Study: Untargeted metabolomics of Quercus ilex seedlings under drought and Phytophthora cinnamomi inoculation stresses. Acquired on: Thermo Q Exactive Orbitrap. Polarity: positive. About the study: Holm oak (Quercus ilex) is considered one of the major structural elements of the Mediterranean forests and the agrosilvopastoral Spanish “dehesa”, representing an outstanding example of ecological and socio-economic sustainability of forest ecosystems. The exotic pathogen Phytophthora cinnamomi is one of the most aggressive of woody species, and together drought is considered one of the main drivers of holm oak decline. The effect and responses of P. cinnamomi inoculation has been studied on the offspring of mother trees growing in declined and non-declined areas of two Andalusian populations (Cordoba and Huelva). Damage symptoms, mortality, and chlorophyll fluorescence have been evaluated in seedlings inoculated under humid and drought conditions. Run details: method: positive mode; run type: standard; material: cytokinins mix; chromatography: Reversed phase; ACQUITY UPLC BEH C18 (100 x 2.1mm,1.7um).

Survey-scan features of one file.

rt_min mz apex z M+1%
13.15 127.9638 1.6e6 - -
13.15 121.0436 1.5e6 - -
13.16 153.0699 2.2e7 1 4
13.16 164.9842 2.0e7 1 3
13.16 132.9580 8.5e6 - -
13.16 149.0024 7.2e6 - -
13.16 181.0286 5.4e6 - -
13.16 167.0492 4.6e6 - -
13.16 149.0230 4.1e6 1 14
13.16 135.0230 3.5e6 - -
13.16 322.8813 2.4e6 - -
13.18 218.9938 2.1e6 - -
13.18 354.9074 1.5e6 - -
13.19 151.9494 5.2e6 1 12
13.19 226.9465 2.9e6 - -
13.19 96.9624 2.0e6 - -
13.19 202.9702 1.5e6 - -
13.19 98.9593 1.5e6 - -
13.20 172.9785 9.9e7 1 2
13.20 87.0803 9.7e7 1 5
13.20 84.9595 8.1e7 - -
13.20 200.9833 5.0e7 1 2
13.20 101.0959 4.6e7 1 7
13.20 176.9741 3.7e7 - -
13.20 140.9522 3.5e7 - -
13.20 168.9570 2.0e7 - -
13.20 142.9492 1.9e7 1 14
13.20 75.0439 1.4e7 - -
13.20 181.9786 1.4e7 1 4
13.20 149.9525 9.4e6 - -
13.20 233.0094 7.5e6 - -
13.20 224.9497 5.3e6 - -
13.20 185.9743 5.1e6 - -
13.20 214.9624 4.6e6 - -
13.20 186.9676 3.9e6 - -
13.20 209.9835 3.9e6 - -
13.20 266.9338 3.8e6 - -
13.20 228.9454 2.0e6 - -
13.20 214.9987 1.7e6 - -
13.20 228.9781 1.6e6 - -
13.20 298.9601 1.5e6 - -
13.21 163.9873 6.7e6 - -
13.21 238.9289 3.2e6 - -
13.21 131.9611 2.8e6 - -
13.21 149.0189 2.7e6 - -
13.21 116.9911 2.7e6 - -
13.21 199.0108 2.5e6 - -
13.21 240.9258 2.0e6 - -
13.21 258.0256 1.9e6 - -
13.21 246.9887 1.6e6 - -
13.23 216.9992 3.7e7 1 4
13.23 249.0253 2.0e7 1 6
13.23 225.9994 3.9e6 - -
13.23 235.0096 3.8e6 - -
13.23 123.0126 2.7e6 - -
13.23 90.9864 2.1e6 - -
13.23 162.9495 2.0e6 - -
13.23 244.9940 1.6e6 - -
13.24 98.9840 5.8e7 - -
13.24 73.0646 1.1e7 1 6
13.24 214.9893 4.4e6 - -
13.24 164.9464 1.8e6 - -
13.24 166.0019 1.5e6 - -
13.25 127.0152 1.5e7 - -
13.25 148.9974 2.7e6 - -
13.25 156.9538 1.8e6 - -
13.26 112.9996 2.4e6 - -
13.29 139.0543 1.2e7 1 4
13.29 162.9912 2.1e6 - -
13.29 182.9020 1.6e6 - -
13.29 159.9819 1.5e6 - -
13.29 192.0081 1.5e6 - -
13.30 131.0102 1.1e7 - -
13.30 149.0024 4.7e6 - -
13.30 153.0335 4.2e6 - -
13.30 120.9659 3.9e6 - -
13.30 185.0417 3.0e6 1 7
13.30 216.9556 2.1e6 - -
13.33 98.9840 8.4e7 1 0
13.33 118.9788 3.4e7 1 2
13.33 151.0050 1.8e7 - -
13.33 125.0387 1.3e7 1 2
13.34 182.0232 6.7e6 1 5
13.34 149.9971 5.5e6 - -
13.34 160.0053 1.9e6 - -
13.36 116.9837 2.6e6 - -
13.38 247.9739 4.6e6 - -
13.40 196.0027 3.1e7 1 3
13.40 173.0285 2.9e7 - -
13.40 215.9478 1.4e7 1 1
13.40 136.9894 8.2e6 1 3
13.40 119.9866 3.4e6 - -
13.40 171.0331 3.3e6 1 5
13.40 172.0323 2.9e6 1 7
13.40 129.0543 2.5e6 - -
13.40 194.0073 2.0e6 - -
13.40 313.9245 2.0e6 - -
13.41 163.9763 7.0e7 1 2
13.41 127.9791 4.6e6 - -
13.41 238.9790 3.7e6 - -
